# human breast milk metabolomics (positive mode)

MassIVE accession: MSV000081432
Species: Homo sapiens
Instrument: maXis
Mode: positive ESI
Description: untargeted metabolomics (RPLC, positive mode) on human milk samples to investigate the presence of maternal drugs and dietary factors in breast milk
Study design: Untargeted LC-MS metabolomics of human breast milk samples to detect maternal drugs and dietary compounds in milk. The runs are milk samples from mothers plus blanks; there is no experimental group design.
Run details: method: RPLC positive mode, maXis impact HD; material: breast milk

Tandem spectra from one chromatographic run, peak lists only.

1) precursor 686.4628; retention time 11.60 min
        mz     Height
   87.0478        375
   90.9796        269
  145.0905        265
  148.9921        277
  158.9667        400
  187.0017        277
  203.1363        473
  226.9572        432
  258.1721        281
  289.0649        269
  343.2294        334
  365.1200        363
  393.0164        277
  475.3037        383
  476.3135        277
  481.3342        322
  553.4867        388
  649.4373        269
  671.8082        273
  672.1483        269
  683.4650        277
  686.4608        999

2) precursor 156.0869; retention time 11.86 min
        mz     Height
   80.0522        159
   99.0823         96
  103.0582         78
  104.0523         83
  115.0598        103
  116.0535         65
  117.0643         65
  127.0527         73
  128.0685        126
  129.0704         68
  130.0163         85
  130.0752        148
  141.0624         58
  145.0735        106
  154.0717        144
  154.1417         62
  156.0859        999

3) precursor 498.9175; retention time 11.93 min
        mz     Height
   90.9810        215
  136.1062         96
  141.0955         88
  143.0123         91
  158.9704        512
  172.0999         94
  175.0383         94
  197.0869        103
  199.1153         91
  226.9598        508
  227.1606         99
  254.1116        124
  268.1270         90
  299.2050         87
  337.8033         85
  351.1623         85
  363.0171        103
  365.0652         93
  365.1165        999
  371.6578        102
  373.2576         94
  496.2600         93

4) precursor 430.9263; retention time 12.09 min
        mz     Height
   90.9795        341
  107.0888         73
  158.9698        264
  161.0233        104
  168.0728         86
  175.9642         78
  206.9998         82
  221.1210         81
  226.9596        229
  227.0318         82
  267.0491        110
  293.1467        120
  301.1352         77
  305.0960         98
  339.3375         78
  363.1058         76
  365.1158        999
  365.1982         77
  366.1142        119
  428.3235         81
  429.2367         81
  429.2962        147

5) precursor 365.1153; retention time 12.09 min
        mz     Height
   87.9785        134
  106.8503        110
  135.0073        126
  158.9709        284
  163.0031        416
  196.0768        118
  203.0547        142
  213.0813        104
  226.9559        191
  227.0371        102
  230.9983        128
  233.0270        124
  241.0451        102
  247.1477        132
  250.1506        120
  253.0451        114
  263.0910        140
  309.1808        160
  317.2617        124
  339.1288        102
  363.2520        108
  365.1130        999

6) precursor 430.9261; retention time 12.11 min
        mz     Height
   87.0450         88
   90.9808        108
  120.9934         92
  148.9969        126
  158.9696        569
  159.9777         94
  163.0023        123
  173.0260         98
  184.8900        110
  213.0118         94
  226.9591        306
  240.0989         91
  297.1164         88
  301.1837        105
  323.1632        104
  328.1783        110
  347.1064        111
  365.1171        999
  366.1176        152
  428.3164        118
  429.2948        173
  429.3221        156

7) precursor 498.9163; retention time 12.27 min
        mz     Height
   90.9785        355
   95.0865        142
  126.1040        144
  148.0160        139
  158.9699        920
  163.0053        372
  177.0184        239
  187.1269        139
  207.1033        137
  220.0291        137
  220.9902        151
  226.9602        479
  228.9880        142
  281.0141        156
  297.1162        225
  332.9567        144
  339.2650        153
  343.2346        151
  365.1169        999
  366.1205        190
  370.9976        137
  437.2286        135

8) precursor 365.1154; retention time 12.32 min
        mz     Height
   85.9930        122
   90.9796        448
   92.9833        117
  132.9882        104
  135.0065        230
  146.9223        155
  158.9686        141
  160.9825        115
  161.0214        175
  163.0046        362
  184.8927        185
  184.9955        144
  188.1478        133
  199.0092        110
  226.9566        252
  233.0835        141
  317.2515        159
  323.1597        119
  325.2285        131
  327.2068        131
  363.2211        121
  365.1170        999

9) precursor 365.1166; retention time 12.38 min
        mz     Height
   90.9791        394
   90.9950        195
   92.9854        105
  107.1056        118
  131.0175        103
  132.9977        140
  144.9870         99
  148.8541        134
  149.0240        144
  158.9338        132
  158.9686        392
  162.0307        101
  163.0034        445
  184.9742        145
  203.0673        109
  226.9577        114
  227.0342        101
  227.1181        101
  231.1089        114
  293.1558        175
  347.1102        121
  365.1149        999

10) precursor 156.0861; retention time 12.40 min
        mz     Height
   44.9861        159
   78.0418        132
   80.9538         90
   86.0706         95
   91.0595        127
   95.0886        120
   99.0900         87
  102.0524         67
  104.0516        149
  112.0454        107
  112.0769         63
  117.0576         62
  128.0657         95
  129.0742        105
  130.0773        150
  131.0494         63
  141.0575         89
  153.1435         89
  154.0691        197
  156.0870        999

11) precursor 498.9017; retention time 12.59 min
        mz     Height
   90.9770        159
  107.9665        137
  127.1179        159
  158.9648        363
  161.0213        309
  162.9992        282
  169.1936        127
  172.0948        238
  177.0182        143
  186.1186        339
  193.0932        125
  205.0851        133
  226.9509        571
  229.0784        125
  232.9081        147
  273.0783        151
  293.1958        125
  352.2836        145
  364.2252        125
  365.1056        999
  366.1042        222
  496.3358        180

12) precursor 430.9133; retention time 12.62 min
        mz     Height
   90.9770        307
  100.9598        120
  116.9917        104
  135.0048        104
  146.9809        118
  154.9745        125
  158.1032        130
  158.9637        792
  161.0234        113
  161.1193        111
  173.0815        114
  193.0162        139
  201.0743        107
  203.0551        114
  212.9654        105
  213.0093        177
  226.9529        172
  365.1066        999
  366.1069        182
  429.2773        204
  429.3242        173
  429.3668        105

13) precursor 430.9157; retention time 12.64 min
        mz     Height
   90.9769        472
  148.9787         84
  158.9650        569
  159.0047         89
  161.0172        310
  162.9983        169
  172.0974        157
  177.0159        121
  213.0149         83
  216.1105         79
  226.9537        336
  229.0934         79
  244.0796        142
  260.1365         81
  301.2178         81
  342.1438         85
  343.1976         85
  363.2980         85
  365.1056        999
  366.1090        221
  387.3290        104
  429.2849        247

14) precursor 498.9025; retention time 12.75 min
        mz     Height
   90.9780        257
  158.9652        619
  161.0100        118
  172.0983        129
  174.9959        110
  184.8911        134
  184.9742        108
  198.9950        132
  213.0095        121
  226.9527        615
  227.0275        110
  230.9832        143
  237.1261        110
  251.1228        114
  254.9456        107
  299.2125        107
  365.1071        999
  366.1141        169
  399.2209        118
  429.2643        110
  496.3148        121
  496.5822        162

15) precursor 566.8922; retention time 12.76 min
        mz     Height
   90.9753        169
  104.9899        113
  123.0410        125
  148.9866        120
  158.9651        714
  159.9767        253
  163.0199        129
  177.0138        150
  223.0644        122
  226.9515        999
  227.0275        103
  261.9922        124
  267.0441        260
  302.9964        112
  312.9839        108
  323.1677        107
  341.2023        100
  343.2285        151
  365.1084        299
  366.1201        101
  564.3837        110
  565.3697        177

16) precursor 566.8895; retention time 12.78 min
        mz     Height
   90.9770        154
  104.9959         98
  158.9662        342
  159.9631         89
  161.0180        208
  177.0117        133
  184.9794        107
  221.1474         82
  226.0369         79
  226.9528        999
  231.0916         94
  251.9989         87
  267.0403        146
  271.1046         82
  273.1376         79
  289.0971         90
  293.0583         90
  300.1550         79
  329.2079        104
  365.1022        129
  483.3863         82
  564.6380         79

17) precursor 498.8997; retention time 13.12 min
        mz     Height
   90.9772        221
  158.9647        844
  161.0221        108
  172.1004        112
  184.8901        113
  186.1140        147
  191.0299        126
  199.0028        119
  226.9530        928
  230.9798        117
  243.9481        113
  254.1048        203
  279.9902        113
  287.1602        158
  298.9730        126
  336.3940        117
  343.2169        117
  365.1050        999
  373.2334        110
  429.2715        121
  496.3229        130
  497.3982        160

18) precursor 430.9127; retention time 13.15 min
        mz     Height
   90.9778        574
  107.9680        115
  158.9651        795
  161.0195        124
  163.0322        101
  163.0728        110
  166.1255        110
  177.0141        274
  184.8900        119
  191.0381        110
  213.0081        183
  217.0984        103
  226.9522        307
  230.0019        113
  325.2190        110
  346.2321        110
  363.2054        124
  365.1049        999
  366.1085        155
  387.2881        157
  429.2811        246
  429.3116        221

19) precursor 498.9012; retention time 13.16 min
        mz     Height
   87.0425        124
   90.9775        185
  107.9660        211
  121.0577        122
  158.9644        999
  161.0210        101
  162.9978        215
  168.9842         97
  169.0462         97
  202.9896        114
  205.0880        102
  209.1100         99
  213.0106        246
  217.9780        111
  226.9518        903
  227.0262        104
  289.1713        107
  326.0512         97
  343.2257        109
  365.1060        340
  366.1068        116
  496.3228        109

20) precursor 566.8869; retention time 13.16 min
        mz     Height
   90.9749        193
  107.9695        187
  117.0281         81
  147.0023         82
  148.9829        119
  151.0401         89
  158.9660        294
  168.9816         83
  177.0134        130
  182.9706        150
  226.9525        999
  227.9556         99
  228.9660         97
  230.0803         82
  267.0455        189
  281.8859         83
  308.9904         86
  309.1057         83
  335.0318         89
  362.9327        106
  365.1072        216
  403.0233        118

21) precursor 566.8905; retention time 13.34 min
        mz     Height
   90.9759        347
  148.9816        218
  158.9653        999
  177.0161        140
  178.9094        134
  198.9940        140
  225.0104        160
  226.9542        975
  239.0893        132
  266.9805        138
  267.0447        505
  267.0974        155
  282.2719        175
  286.0873        132
  301.1585        166
  312.3231        132
  313.0014        132
  344.2289        138
  361.1408        136
  362.9260        188
  365.1036        617
  434.1956        134

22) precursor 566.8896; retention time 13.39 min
        mz     Height
   90.9761        180
   97.0692         78
  111.1160         73
  158.9642        417
  158.9968         72
  162.9970        127
  175.9558         77
  177.0149        179
  206.9658         76
  226.8688         96
  226.9518        999
  267.0450        149
  295.0186        109
  296.9543         72
  297.8901         74
  299.1953         76
  307.1175         81
  342.9634         74
  365.1047        202
  371.2589         84
  387.2067         76
  565.2671         98

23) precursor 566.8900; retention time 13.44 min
        mz     Height
   90.9764        252
  148.9810        127
  158.9645        859
  158.9916        134
  161.0165        150
  162.9977        111
  177.0151        154
  214.0137        111
  226.9527        999
  267.0431        438
  282.2756        129
  299.9346        123
  327.2010        123
  335.0370        125
  348.9933        127
  357.0043        152
  365.1032        277
  366.0563        116
  403.0135        120
  403.1461        123
  564.6332        122
  565.3751        163

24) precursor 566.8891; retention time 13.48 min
        mz     Height
   90.9771        403
  158.9663        571
  161.0176        261
  162.9260         98
  163.0072        136
  167.0084        113
  174.0269        111
  184.8891        105
  200.0329        107
  226.9521        999
  227.9570        155
  230.9913        129
  231.0980         97
  267.0491        195
  310.3098        229
  335.0325        187
  362.9411        100
  365.1112        378
  365.1502        102
  419.0092        107
  455.3268        103
  564.6172        111

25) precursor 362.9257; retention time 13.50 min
        mz     Height
   85.0364        186
   90.9768        999
  107.9700        127
  145.0948        141
  158.0779        148
  158.9646        437
  161.0196        232
  201.0936        124
  213.0044        155
  226.9538        325
  227.9504        124
  228.1004        134
  229.0622        141
  248.1730        158
  253.1644        139
  271.1729        143
  276.2771        146
  299.0399        151
  304.1801        172
  305.0862        205
  315.1671        131
  348.0912        124

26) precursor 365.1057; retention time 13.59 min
        mz     Height
   90.9786        544
   91.9905         86
  132.9869         91
  133.0625         86
  135.0053         93
  136.0462         91
  148.9880        100
  158.9636        353
  161.0209        152
  162.9980        318
  174.9986         97
  191.0715         89
  205.0742         89
  213.0139        116
  221.0029         99
  226.9554        125
  226.9856         86
  279.1532        107
  294.2100         96
  318.2492        141
  320.1706         99
  365.1038        999

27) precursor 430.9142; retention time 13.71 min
        mz     Height
   67.9142        118
   90.9770        462
  148.9861        129
  158.9658        546
  161.0201        237
  163.0046        125
  182.1190        101
  182.9597         98
  184.8828         98
  184.9872        117
  226.9527        409
  227.0381        117
  229.1253         98
  274.1500        107
  299.0845         96
  347.0905        139
  365.1066        999
  366.1089        249
  428.3078        156
  429.2125        145
  429.3254        146
  429.3699        131

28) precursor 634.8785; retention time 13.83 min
        mz     Height
   90.9761        137
  106.9523        141
  117.0928        160
  158.9632        748
  172.1021        131
  174.9984        129
  176.9947        170
  177.0193        129
  191.0317        179
  218.9184        135
  226.9521        999
  227.9565        129
  261.0695        135
  267.0485        191
  282.0032        141
  285.0558        143
  330.1600        143
  335.0335        380
  344.2244        175
  362.9212        226
  365.1047        191
  459.9958        143

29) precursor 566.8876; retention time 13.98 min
        mz     Height
   87.0424        155
   90.9768        388
  107.9637        126
  148.9851        205
  158.9631        864
  159.9703        122
  161.0240        137
  165.0115        133
  177.0184        245
  226.9511        999
  227.9546        120
  267.0478        329
  281.0018        120
  282.2817        215
  297.0678        143
  310.3109        191
  323.0390        130
  327.3262        139
  343.1279        128
  365.1094        207
  388.1016        120
  500.1778        116

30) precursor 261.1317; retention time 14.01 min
        mz     Height
   48.8967        124
  107.9679        140
  126.0287        114
  128.0632        103
  131.0452         98
  133.0668        102
  147.0877        111
  149.0678        180
  152.0704        106
  161.0950        222
  164.0847        100
  167.0713        105
  175.1138        264
  178.1201        213
  179.1084        118
  186.0866        105
  189.0924        291
  189.1196        119
  206.1198         98
  215.0530        106
  222.1593         98
  261.1311        999

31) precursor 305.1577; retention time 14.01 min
        mz     Height
   87.0435         79
   91.0509         60
  107.9660         70
  108.0651         79
  109.0987         79
  135.1201         73
  163.1083         88
  172.0940         93
  175.0481         84
  179.0605         84
  191.1342         80
  191.9981        104
  206.1597         81
  212.2375         86
  213.1217         72
  213.2378         67
  220.1049         63
  246.1199         63
  263.1448         79
  271.1632         79
  303.1376         81
  305.1564        999

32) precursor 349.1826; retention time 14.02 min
        mz     Height
   58.0810         57
  109.9704         46
  123.0804         56
  146.9469         50
  152.0753         53
  169.9027         47
  170.0919         51
  175.0849         54
  182.0977         59
  194.0908         55
  210.0654         65
  213.0123        110
  227.0450         55
  231.9686         46
  251.1222         45
  268.0657         59
  278.2532         46
  283.0819         51
  286.2143         51
  345.1750         54
  347.3166         56
  349.1829        999
